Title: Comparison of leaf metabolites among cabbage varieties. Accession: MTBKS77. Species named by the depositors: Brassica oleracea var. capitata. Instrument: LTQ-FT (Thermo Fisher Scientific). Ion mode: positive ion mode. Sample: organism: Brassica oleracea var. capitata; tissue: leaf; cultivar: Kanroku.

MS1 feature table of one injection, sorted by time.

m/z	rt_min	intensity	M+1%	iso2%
819.916	56.38	1.5e4	-	-
1217.519	56.38	1.2e4	84	-
609.218	56.38	1.1e4	-	-
1361.716	56.38	8.4e3	-	-
611.301	56.38	7.3e3	-	-
818.378	56.38	7.2e3	-	-
306.981	56.38	6.9e3	-	-
378.026	56.41	1.2e4	-	-
1080.222	56.41	1.2e4	-	-
818.368	56.41	1.2e4	81	-
611.263	56.41	1.1e4	-	-
642.275	56.41	1.0e4	-	-
312.000	56.41	9.5e3	-	-
1279.561	56.41	9.0e3	-	-
834.365	56.41	8.5e3	-	-
1126.548	56.41	8.0e3	-	-
1361.325	56.41	7.1e3	-	-
1218.459	56.41	6.9e3	-	-
280.006	56.41	6.8e3	-	-
1360.711	56.41	5.0e3	-	-
811.402	56.62	4.7e4	-	-
377.041	56.62	1.5e4	-	-
378.025	56.62	8.2e3	-	-
1280.564	56.62	7.4e3	-	-
236.179	56.62	4.4e3	-	-
1336.877	56.65	8.3e3	-	-
378.041	56.70	6.4e3	-	-
819.399	56.73	5.1e3	-	-
812.421	56.81	4.4e4	-	-
312.998	56.81	3.9e4	-	-
311.992	56.81	2.9e4	-	-
307.989	56.81	2.2e4	-	-
657.266	56.81	1.7e4	-	-
570.326	56.81	1.6e4	69	-
609.224	56.81	1.2e4	-	-
811.941	56.81	1.2e4	-	-
309.986	56.81	1.1e4	-	-
310.994	56.81	8.3e3	-	-
310.974	56.81	7.6e3	-	-
